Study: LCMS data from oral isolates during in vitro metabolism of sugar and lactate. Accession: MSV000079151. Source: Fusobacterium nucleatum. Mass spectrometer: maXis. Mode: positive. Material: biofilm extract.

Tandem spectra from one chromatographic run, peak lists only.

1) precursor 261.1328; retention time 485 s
[261.1311:100]
[203.1451:13]
[227.1455:12]
[201.0007:11]
[221.0324:10]
[250.9921:10]
[201.9979:10]
[216.1305:10]
[259.1668:10]
[119.9621:9]
[169.0853:9]
[219.1192:9]
[245.1182:9]
[222.1819:8]
[194.9412:8]
[221.0738:8]
[245.1494:8]
[146.9173:7]
[131.9599:7]
[223.9177:6]
[236.0891:6]
[258.7698:6]
[223.8760:6]
[130.9991:5]
[211.1563:5]
[201.0486:4]

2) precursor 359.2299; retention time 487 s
[357.2040:100]
[203.9969:54]
[166.9828:51]
[211.0985:50]
[269.9653:49]
[313.1822:49]
[124.0131:44]
[288.9290:44]
[310.9113:41]
[339.1342:40]
[341.0794:39]
[147.1104:38]
[197.9510:38]
[281.1375:38]
[155.0004:36]
[311.0831:36]
[249.9842:35]
[351.8813:34]
[109.1029:33]
[204.9303:33]
[229.1053:33]
[302.0928:33]
[357.1046:33]
[237.0840:32]
[258.0820:31]
[321.2672:31]
[278.2717:31]
[259.2375:30]

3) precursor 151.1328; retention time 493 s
[135.1040:100]
[151.1301:37]
[134.0962:37]
[120.0813:12]
[136.1107:9]
[122.0991:4]

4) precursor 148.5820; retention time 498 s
[135.1042:100]
[134.0963:26]
[120.0802:8]
[136.1100:5]
[132.0005:4]

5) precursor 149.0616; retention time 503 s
[135.1052:100]
[134.0968:45]
[120.0807:14]
[149.0596:11]
[136.1072:10]
[105.0340:5]
[106.0641:5]

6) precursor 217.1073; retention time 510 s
[217.1059:100]
[201.1391:14]
[195.1415:13]
[193.0039:11]
[177.0228:11]
[178.9957:11]
[211.0987:11]
[174.1300:10]
[122.9053:10]
[169.1449:10]
[174.9872:10]
[151.9777:8]
[165.9737:7]
[114.9264:5]

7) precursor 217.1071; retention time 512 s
[217.1038:100]
[160.1089:13]
[174.9898:9]
[188.0975:9]
[165.0213:9]
[192.9127:9]
[149.0114:8]
[115.0395:8]
[145.9974:7]
[163.0688:7]
[205.0587:7]
[173.1073:7]
[176.9752:7]
[157.9906:6]
[137.0188:6]
[166.9906:5]
[100.9903:5]
[199.0081:4]

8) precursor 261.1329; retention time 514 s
[261.1294:100]
[259.1711:16]
[222.0693:11]
[167.9384:10]
[210.1859:9]
[147.1177:9]
[185.0854:8]
[200.9331:8]
[194.0089:7]
[242.9391:7]
[164.0564:7]
[139.0155:6]
[100.9903:6]
[158.9451:6]
[259.2761:6]
[147.0767:5]
[220.1517:5]
[259.2184:5]
[221.2219:3]
[235.9273:3]

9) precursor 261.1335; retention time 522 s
[261.1306:100]
[129.0514:18]
[203.1368:17]
[147.0652:10]
[236.9249:10]
[154.9387:9]
[221.0356:8]
[143.0141:8]
[238.9449:8]
[112.0453:8]
[177.0573:8]
[109.1009:7]
[237.0230:7]
[259.0134:7]
[258.2773:7]
[259.1159:7]
[130.0534:7]
[236.9678:7]
[111.0595:6]
[133.0941:6]
[202.1622:6]
[182.0037:6]
[242.2138:6]
[182.0628:6]
[131.0084:5]
[185.9257:5]
[238.8649:5]
[203.9175:4]

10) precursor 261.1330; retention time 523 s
[261.1307:100]
[231.1373:13]
[243.1749:12]
[179.0003:12]
[102.0651:12]
[174.1011:11]
[142.9285:10]
[177.0281:10]
[136.9280:10]
[236.9433:10]
[131.0494:10]
[146.9970:9]
[118.9312:9]
[131.0015:9]
[245.8450:9]
[131.0835:9]
[203.1367:8]
[254.9172:8]
[166.8672:8]
[165.9789:8]
[247.1104:8]
[158.0206:8]
[259.2793:7]
[194.0005:7]
[222.8704:7]
[250.9355:7]
[101.9526:7]
[180.9473:7]

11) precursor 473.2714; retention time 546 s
[433.2319:100]
[313.2716:51]
[415.2235:26]
[467.2046:25]
[411.1967:22]
[434.2255:21]
[369.1411:21]
[280.0442:17]
[449.1982:17]
[308.9431:17]
[416.9269:17]
[365.6549:16]
[375.1549:16]
[452.2383:16]
[275.8669:16]
[345.8708:16]
[136.9280:15]
[308.1138:15]
[140.0781:15]
[382.9767:15]
[442.7343:15]
[451.7221:15]
[432.1892:15]
[224.9375:14]
[282.2834:14]
[354.2523:14]
[335.2570:14]
[428.1775:14]

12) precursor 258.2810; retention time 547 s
[258.2793:100]
[242.1704:28]
[163.1501:25]
[208.1366:23]
[145.1066:22]
[181.9929:22]
[240.2047:22]
[136.9326:20]
[170.0521:20]
[165.0111:20]
[243.2121:20]
[117.0720:19]
[165.9942:19]
[182.1594:18]
[240.0351:18]
[158.9351:16]
[208.9442:16]
[203.1424:14]
[242.9918:13]

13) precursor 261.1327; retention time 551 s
[261.1304:100]
[136.9312:13]
[175.0713:11]
[169.9845:9]
[172.9580:8]
[232.0215:8]
[243.8829:7]
[107.9688:7]
[154.9410:7]
[203.1309:7]
[188.0728:6]
[179.9741:6]
[259.2804:6]
[180.9553:6]
[207.0984:6]
[160.9813:6]
[186.9528:6]
[224.9702:6]
[192.9513:6]
[137.9521:6]
[203.1508:6]
[220.8963:5]
[259.2054:5]
[118.9225:5]
[185.0312:5]
[216.9916:5]
[223.1917:3]

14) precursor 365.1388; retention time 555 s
[365.1355:100]
[325.2299:15]
[182.0008:9]
[195.1719:9]
[138.9544:8]
[323.1284:8]
[206.9437:7]
[333.2737:7]
[342.9380:7]
[173.1176:6]
[226.0729:6]
[351.3011:6]
[216.9182:6]
[349.2728:6]
[185.1313:6]
[282.9857:6]
[181.1212:6]
[315.0020:6]
[301.1733:6]
[193.9948:5]
[342.1276:5]
[338.1965:5]
[240.0996:5]
[255.1235:5]
[276.9122:5]
[336.2303:5]
[280.9739:5]
[338.9472:5]

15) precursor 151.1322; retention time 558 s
[135.1039:100]
[134.0960:38]
[151.1308:26]
[136.1073:12]
[120.0789:9]

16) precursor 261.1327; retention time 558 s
[261.1307:100]
[136.9286:25]
[259.2775:20]
[151.0329:17]
[154.9393:15]
[192.9608:15]
[118.9158:12]
[174.9633:9]
[195.9010:9]
[134.9995:9]
[150.0261:8]
[136.0188:8]
[243.1095:8]
[241.2389:8]
[174.9449:7]
[207.0927:7]
[130.9991:7]
[162.9442:7]
[172.9501:7]
[222.1878:6]
[213.9126:6]
[197.9817:6]
[201.1559:6]
[163.1144:6]
[155.8167:5]
[162.9823:5]
[254.0058:5]

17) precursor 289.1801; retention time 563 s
[289.1776:100]
[170.9147:22]
[128.9888:14]
[287.0952:14]
[157.1024:14]
[145.9132:14]
[183.9797:13]
[225.1076:13]
[233.0838:13]
[135.0782:13]
[185.0948:12]
[131.0903:12]
[171.0795:12]
[176.9460:12]
[247.0040:12]
[258.0789:12]
[211.0350:12]
[104.1059:12]
[134.0393:11]
[233.1233:11]
[215.9434:11]
[208.9269:11]
[124.9991:11]
[201.0883:11]
[219.1341:11]
[161.9930:10]
[188.9174:10]
[140.9226:10]

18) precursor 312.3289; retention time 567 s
[312.3242:100]
[232.9348:11]
[267.1604:11]
[283.7765:10]
[202.0941:10]
[290.1651:10]
[231.1402:10]
[292.0496:10]
[219.8681:10]
[240.1398:9]
[249.1636:9]
[310.3155:9]
[195.9958:9]
[282.0993:9]
[184.0740:9]
[158.1106:8]
[139.0342:8]
[243.0754:8]
[259.1701:8]
[200.8596:8]
[271.0389:8]
[197.0476:8]
[264.0274:8]
[284.1521:8]
[285.1258:8]
[290.9046:8]
[129.0701:7]
[211.1621:7]

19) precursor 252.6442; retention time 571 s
[136.9301:100]
[118.9205:79]
[154.9420:51]
[244.1378:25]
[227.9531:23]
[212.0104:22]
[174.9529:18]
[172.9514:18]
[238.9539:17]
[170.0130:17]
[149.1304:16]
[239.1755:15]
[195.9122:15]
[227.9771:15]
[229.9888:14]
[246.9507:14]
[191.1850:14]
[161.9701:13]
[208.9729:13]
[212.9390:13]
[130.9286:13]
[224.1322:12]
[97.9889:12]
[115.0331:12]
[189.0402:11]
[138.9357:11]
[127.1151:10]
[219.2136:10]

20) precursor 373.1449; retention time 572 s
[373.1408:100]
[201.0274:17]
[289.9515:10]
[337.0666:9]
[230.0914:8]
[202.0211:7]
[137.0840:7]
[281.8921:7]
[136.9279:7]
[155.0574:7]
[229.9224:7]
[231.9093:7]
[208.0159:6]
[327.1836:6]
[172.1160:6]
[350.0097:6]
[228.0886:6]
[207.2101:6]
[260.0809:6]
[303.8942:6]
[344.1258:6]
[182.9740:6]
[316.1546:6]
[327.2411:6]
[225.9922:6]
[118.9181:5]
[312.0878:5]
[202.9636:5]

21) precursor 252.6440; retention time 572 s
[136.9313:100]
[118.9197:56]
[154.9404:41]
[172.9487:12]
[120.9253:12]
[223.0311:11]
[120.0581:10]
[138.9292:9]
[163.1119:9]
[237.1147:9]
[178.9609:9]
[191.1750:9]
[193.0950:8]
[109.0987:8]
[140.9234:8]
[151.0443:8]
[158.9299:8]
[228.9698:8]
[136.1210:8]
[164.0831:8]
[170.0104:8]
[206.0058:8]
[110.9734:7]
[160.1164:7]
[190.9604:7]
[237.1606:7]
[173.1412:7]
[174.9423:7]

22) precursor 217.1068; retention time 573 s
[217.1042:100]
[194.0808:11]
[131.0880:9]
[189.9799:8]
[123.0199:7]
[174.9686:7]
[191.0375:7]
[121.0786:6]
[213.8951:4]
[109.1008:4]

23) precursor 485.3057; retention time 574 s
[445.2682:100]
[313.2727:38]
[365.3087:30]
[427.2477:28]
[449.2597:25]
[446.2734:22]
[314.2721:19]
[462.1100:18]
[173.0155:17]
[405.1812:17]
[131.0857:16]
[199.9721:16]
[429.1035:16]
[460.9855:16]
[462.2255:16]
[297.1426:15]
[483.2963:15]
[343.2440:14]
[463.7672:14]
[155.0054:14]
[359.1987:14]
[427.0982:14]
[406.2515:14]
[331.0177:13]
[427.2761:13]
[444.0995:13]
[482.2613:13]
[336.0406:13]

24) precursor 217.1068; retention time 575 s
[217.1053:100]
[167.0779:12]
[193.0923:9]
[168.9792:9]
[176.9697:9]
[185.0883:8]
[157.8904:7]
[135.1059:7]
[133.0641:7]
[99.0873:6]
[145.0274:6]
[175.1345:6]
[199.1259:4]
[169.1008:3]

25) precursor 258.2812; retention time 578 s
[258.2781:100]
[240.2724:12]
[148.0218:11]
[188.0237:11]
[197.9874:11]
[204.1249:11]
[140.9627:10]
[208.9326:9]
[101.0562:9]
[197.0085:9]
[226.0869:9]
[147.1104:9]
[239.1847:9]
[136.9209:9]
[156.9740:9]
[238.0779:8]
[202.8927:8]
[231.9184:8]
[97.9514:8]
[145.8578:7]
[256.2996:7]
[195.1581:7]
[197.1957:7]
[113.1348:7]
[247.0351:7]
[256.2565:6]
[133.0687:5]

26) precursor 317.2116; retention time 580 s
[317.2072:100]
[137.0701:16]
[193.0537:16]
[164.9446:16]
[284.1523:16]
[295.1290:16]
[234.9867:15]
[263.2294:15]
[135.0828:15]
[259.1735:15]
[269.1877:15]
[161.1405:15]
[293.1630:14]
[149.0561:13]
[135.1106:12]
[288.1348:12]
[273.0085:11]
[315.1754:11]
[141.0692:11]
[228.8947:11]
[256.9994:11]
[154.9485:10]
[277.2072:10]
[124.9969:10]
[185.0719:10]
[192.9873:10]
[224.9315:10]
[181.0892:9]

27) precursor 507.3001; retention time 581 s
[184.0748:100]
[367.2826:43]
[328.1673:39]
[505.2953:39]
[309.1837:36]
[478.2840:34]
[104.1059:33]
[251.1163:32]
[433.5222:32]
[107.0752:31]
[209.1168:30]
[210.1109:30]
[277.1310:30]
[327.2831:30]
[400.7670:29]
[133.0894:29]
[227.1276:29]
[291.2220:29]
[315.1895:29]
[445.9542:29]
[118.9269:28]
[460.8705:28]
[181.0357:27]
[479.0634:26]
[102.0691:25]
[258.1173:25]
[449.2426:25]
[486.5367:25]

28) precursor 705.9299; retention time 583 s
[365.1355:100]
[366.1386:32]
[184.0742:14]
[563.5319:8]
[702.9489:7]
[243.0986:5]
[367.1635:4]
[677.9861:4]
[671.5035:4]
[221.1418:4]
[663.5183:4]
[629.6708:4]
[644.0186:4]

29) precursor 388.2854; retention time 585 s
[388.2823:100]
[278.9129:17]
[355.2230:14]
[247.1947:14]
[259.2823:14]
[323.9303:13]
[357.2291:13]
[339.9006:12]
[314.9598:12]
[317.1959:12]
[195.9373:12]
[265.1345:12]
[266.9556:12]
[277.0017:12]
[330.9381:12]
[322.8745:11]
[371.2588:11]
[214.0553:10]
[366.9917:10]
[322.9818:10]
[299.0738:10]
[291.1355:9]
[349.1832:9]
[219.0957:9]
[379.9834:9]
[370.2816:8]
[244.0538:8]
[383.8611:7]

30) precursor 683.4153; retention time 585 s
[683.4058:100]
[341.2036:61]
[365.1355:58]
[641.4413:27]
[597.8915:26]
[616.4473:26]
[177.1147:25]
[639.8646:25]
[444.9291:25]
[383.2219:24]
[449.7487:24]
[223.0460:24]
[640.8970:24]
[232.1246:23]
[261.1122:23]
[354.9567:22]
[370.1974:22]
[450.5510:22]
[679.4432:22]
[367.2205:20]
[452.2888:20]
[513.2181:20]
[342.2148:20]
[461.8748:20]
[470.9954:20]
[172.1136:19]
[413.1682:19]
[596.7534:19]

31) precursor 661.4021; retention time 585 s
[362.9133:100]
[661.3966:96]
[364.9075:52]
[365.1335:42]
[380.9250:38]
[341.2094:35]
[363.9143:23]
[228.9067:21]
[658.8984:18]
[623.1807:13]
[333.2193:13]
[556.0603:12]
[289.9347:11]
[156.1423:10]
[581.9214:10]
[638.1943:10]
[599.8981:10]
[505.0051:10]
[248.9186:9]
[243.1220:9]
[405.7063:9]
[659.3828:9]
[541.1396:9]
[363.1891:9]
[318.8853:8]
[528.3093:8]
[365.9059:8]
[342.2139:8]

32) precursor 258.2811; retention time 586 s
[258.2789:100]
[256.3017:37]
[178.9956:9]
[214.9122:8]
[211.1275:8]
[125.0169:8]
[210.0791:8]
[162.9239:8]
[239.1509:8]
[130.9946:7]
[181.1052:7]
[134.9510:7]
[175.0318:7]
[200.9725:6]
[194.9913:6]
[237.8784:6]
[228.0553:6]
[238.0135:5]

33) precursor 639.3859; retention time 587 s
[639.3829:100]
[341.2120:59]
[338.1088:26]
[233.1232:16]
[337.2039:15]
[369.9333:15]
[637.8274:15]
[536.1420:15]
[281.2443:14]
[337.0920:14]
[424.1996:14]
[509.0292:14]
[618.6877:13]
[368.9119:13]
[512.2808:12]
[495.8120:12]
[325.9824:12]
[337.2678:12]
[602.0594:11]
[623.1509:11]
[300.9318:11]
[359.2214:11]
[486.8394:10]
[342.2126:10]
[380.9423:10]
[567.3757:10]
[576.1652:10]
[600.9369:10]

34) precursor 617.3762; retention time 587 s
[617.3696:100]
[455.9828:36]
[271.2176:21]
[350.2383:19]
[615.0054:18]
[554.8127:18]
[476.0016:16]
[322.9854:15]
[291.9477:15]
[311.9613:15]
[97.0632:15]
[67.0382:14]
[404.9610:14]
[431.9819:14]
[476.9790:14]
[567.8262:14]
[615.4052:14]
[429.2851:14]
[390.2942:13]
[319.2231:12]
[556.1636:12]
[515.9359:12]
[268.9853:11]
[557.1631:11]
[615.3597:11]
[519.9941:11]
[546.2069:11]
[602.0057:11]

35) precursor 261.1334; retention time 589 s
[261.1303:100]
[259.2821:14]
[147.1151:11]
[135.1243:10]
[143.0425:10]
[160.9888:9]
[166.1736:9]
[245.2312:9]
[200.9244:9]
[147.1320:9]
[155.0648:8]
[158.9575:8]
[241.2636:8]
[149.0137:8]
[221.9386:8]
[133.0135:7]
[185.9282:7]
[130.0782:6]
[145.0825:6]
[97.0769:6]
[224.1142:6]
[258.0691:6]
[203.1422:6]
[254.9582:5]
[246.9725:5]
[218.9336:5]
[187.9227:5]
[258.2738:4]

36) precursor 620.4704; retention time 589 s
[540.0079:100]
[393.9682:53]
[477.9884:35]
[558.0159:30]
[331.9485:29]
[413.9747:28]
[352.9470:25]
[455.9869:24]
[475.9963:23]
[271.2266:16]
[541.0094:15]
[351.9619:14]
[415.9707:14]
[457.9803:14]
[269.9393:14]
[311.9442:12]
[246.9162:12]
[519.9930:12]
[287.9459:12]
[329.9701:11]
[394.9754:11]
[416.9576:10]
[227.9943:10]
[274.9373:10]
[316.9406:10]
[269.9985:9]
[617.8670:9]
[333.9491:9]

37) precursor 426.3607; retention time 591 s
[426.3561:100]
[337.2065:18]
[297.9149:10]
[356.2160:10]
[320.1890:8]
[258.9651:8]
[159.0679:8]
[288.2967:8]
[424.2772:7]
[136.0884:7]
[253.1786:7]
[123.0574:7]
[217.1469:7]
[359.2288:7]
[255.1521:7]
[369.2979:7]
[230.9495:6]
[331.2603:6]
[347.4081:6]
[147.0789:6]
[365.2513:6]
[419.0830:6]
[423.7199:6]
[340.8918:5]
[162.1221:5]
[424.3674:5]
[373.2161:5]
[338.1965:5]

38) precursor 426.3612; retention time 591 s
[426.3580:100]
[367.2899:13]
[337.2106:12]
[319.1999:7]
[343.2202:7]
[355.2203:6]
[403.1487:6]
[359.0779:5]
[135.1197:5]
[227.1364:5]
[356.2138:5]
[123.0508:5]
[144.0989:5]
[370.1819:5]
[99.1011:5]
[338.2002:5]
[289.0102:5]
[407.3312:5]
[415.9721:5]
[136.9348:4]
[288.9191:4]
[170.0233:4]
[184.9391:4]
[321.1958:4]
[387.1802:4]
[139.1116:4]
[153.0886:4]
[363.1965:4]

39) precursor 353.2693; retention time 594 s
[353.2647:100]
[346.1482:11]
[205.0072:8]
[240.0657:8]
[113.0586:8]
[351.2879:8]
[335.3053:8]
[172.1136:7]
[184.0744:7]
[311.2024:7]
[264.2732:7]
[219.1781:6]
[220.9318:6]
[284.9107:6]
[328.9390:6]
[211.0985:6]
[330.0987:6]
[351.2432:6]
[274.9387:6]
[319.2016:6]
[149.1012:6]
[252.0715:6]
[294.9306:6]
[310.9532:6]
[333.2083:6]
[105.0665:5]
[151.1128:5]
[194.1418:5]

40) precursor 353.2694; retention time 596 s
[353.2651:100]
[264.2679:15]
[155.1071:12]
[183.9823:10]
[329.0114:10]
[266.8907:10]
[246.1071:9]
[308.8722:9]
[293.0710:9]
[336.3188:9]
[289.0442:9]
[186.1021:9]
[226.9387:9]
[270.9800:8]
[351.2806:8]
[184.0741:8]
[313.1752:7]
[313.2044:7]
[317.2775:7]
[298.1247:7]
[326.9821:7]
[235.1911:7]
[295.3000:7]
[184.1173:7]
[322.9998:7]
[307.1678:7]
[313.2422:7]
[109.1112:6]

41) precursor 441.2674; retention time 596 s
[441.2631:100]
[285.8085:15]
[272.0097:12]
[232.8712:12]
[249.0506:12]
[341.2303:12]
[438.3338:12]
[233.9140:11]
[344.1149:11]
[434.9570:11]
[200.1017:11]
[335.2205:10]
[220.9378:10]
[365.2439:10]
[400.2292:10]
[420.9350:10]
[375.1035:10]
[375.2152:9]
[275.0840:9]
[186.0966:9]
[261.1476:9]
[314.0881:9]
[372.8866:9]
[180.9580:8]
[328.1996:8]
[384.4580:8]
[367.8196:7]
[380.0883:7]

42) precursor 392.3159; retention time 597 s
[392.3135:100]
[338.9998:15]
[360.0102:15]
[255.9794:11]
[369.9142:9]
[155.0327:9]
[234.8951:9]
[358.1133:9]
[349.0089:9]
[309.0401:8]
[239.9178:8]
[145.0226:7]
[189.0403:7]
[329.9903:7]
[349.1428:7]
[240.9609:7]
[175.0003:7]
[299.0773:7]
[353.9826:7]
[206.9267:6]
[253.1534:6]
[367.2930:6]
[225.0598:6]
[339.1892:6]
[355.8835:6]
[390.2910:6]
[255.9444:6]
[373.9672:6]

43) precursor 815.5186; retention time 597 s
[815.5137:100]
[184.0723:61]
[813.6871:14]
[376.8824:10]
[534.4937:9]
[219.1075:9]
[653.8549:9]
[735.9812:9]
[161.9626:9]
[439.1299:8]
[572.6309:8]
[267.1085:7]
[552.9065:7]
[473.9067:7]
[597.0500:7]
[781.1808:7]
[764.7203:7]
[458.8176:7]
[748.4841:7]
[194.0809:6]
[444.2200:6]
[151.1251:6]
[420.8329:6]
[642.4398:6]
[812.8847:6]
[124.9968:6]
[529.9483:6]
[580.8706:6]

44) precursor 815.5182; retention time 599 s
[815.5179:100]
[184.0734:58]
[185.0766:19]
[813.6807:14]
[552.2189:9]
[602.5773:8]
[755.9238:8]
[427.0841:8]
[464.9725:8]
[559.0916:8]
[346.9041:7]
[439.1300:7]
[180.9526:7]
[326.9821:7]
[418.8837:7]
[515.2039:7]
[534.8572:6]
[811.6426:6]
[201.0205:6]
[683.3604:6]
[313.2104:6]
[527.7790:6]
[529.4995:6]
[553.4495:6]
[195.1081:6]
[799.5433:6]
[284.9243:5]
[601.6544:5]

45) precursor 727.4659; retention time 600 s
[727.4588:100]
[235.9486:3]
[316.1760:3]
[380.8880:3]
[172.1241:3]
[478.4624:3]
[456.8673:3]
[507.6025:3]
[135.1152:3]
[519.7901:2]
[590.5517:2]
[301.1563:2]
[346.9301:2]
[243.1221:2]
[555.9150:2]
[653.4835:2]
[458.5364:2]
[545.5143:2]
[661.1473:2]
[376.8786:2]
[644.0045:2]
[507.8716:2]
[589.5590:2]
[678.9662:2]
[719.4247:2]
[336.8878:2]
[537.7839:2]
[725.4157:2]

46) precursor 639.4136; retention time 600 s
[639.4064:100]
[327.2271:10]
[337.0997:7]
[320.1625:7]
[140.0875:6]
[556.9572:6]
[265.2805:6]
[287.1559:6]
[624.4136:6]
[137.0584:5]
[147.1201:5]
[599.7472:5]
[557.2578:5]
[472.3874:5]
[289.1254:5]
[610.7880:5]
[337.2569:5]
[553.2811:4]
[607.8209:4]
[246.1102:4]
[558.8798:4]
[567.3285:4]
[236.0679:4]
[321.8098:4]
[215.0844:4]
[375.1921:4]
[588.4208:4]
[331.1736:4]

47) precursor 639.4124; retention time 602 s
[639.4074:100]
[327.2311:12]
[156.0759:8]
[588.6429:5]
[553.2932:5]
[349.1912:4]
[173.1282:4]
[226.9567:4]
[300.9387:4]
[426.3297:4]
[328.2260:4]
[188.1520:3]
[287.1592:3]
[519.4498:3]
[579.1021:3]
[431.8827:3]
[553.7446:3]
[558.9221:3]
[417.0406:3]
[189.0430:3]
[248.9124:3]
[259.1223:3]
[338.1059:3]
[213.1043:3]
[559.6046:3]
[571.9739:3]
[199.0930:3]
[385.9540:3]

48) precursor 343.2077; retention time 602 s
[341.2121:100]
[343.2043:71]
[174.2166:38]
[261.9523:33]
[163.0754:31]
[230.2606:31]
[302.1275:30]
[290.9454:30]
[324.3639:29]
[144.0441:29]
[252.9476:29]
[267.1020:29]
[230.2395:28]
[301.1276:26]
[202.2272:25]
[258.0022:25]
[329.2244:24]
[229.1476:23]
[277.2171:23]
[310.3048:23]
[327.1873:23]
[321.3744:22]
[230.9497:22]
[324.3281:22]
[325.1278:22]
[292.9994:21]
[322.0812:21]
[188.9226:20]

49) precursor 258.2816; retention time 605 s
[154.9393:100]
[136.9306:69]
[179.9768:64]
[118.9182:59]
[195.0719:58]
[256.2962:58]
[240.2678:51]
[231.0555:48]
[220.0247:42]
[192.9485:39]
[219.0103:27]
[244.0259:26]

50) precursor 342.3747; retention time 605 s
[342.3716:100]
[163.0713:21]
[230.2423:19]
[232.2550:12]
[272.1049:12]
[283.2739:11]
[286.1114:11]
[163.1043:11]
[324.3639:11]
[98.1051:10]
[212.1263:10]
[280.8640:10]
[281.2410:10]
[177.1552:10]
[300.9732:10]
[118.9160:10]
[137.0700:10]
[321.0819:10]
[280.0275:9]
[215.1457:9]
[272.1870:9]
[311.3184:9]
[300.2003:8]
[340.3669:8]
[235.1026:7]
[279.1556:7]

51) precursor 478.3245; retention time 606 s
[478.3206:100]
[341.3018:31]
[434.2549:29]
[468.4506:13]
[413.8926:13]
[184.0741:12]
[435.2761:12]
[280.9473:11]
[310.3043:10]
[366.9193:10]
[433.1946:10]
[198.0182:9]
[435.2018:9]
[437.2926:9]
[458.3061:8]
[307.9809:8]
[405.2334:8]
[408.8913:8]
[436.1697:8]
[231.1220:8]
[337.8746:8]
[419.2217:8]
[449.2845:8]
[341.3661:8]
[450.2764:7]
[436.3359:7]
[464.3028:7]
[476.3157:7]
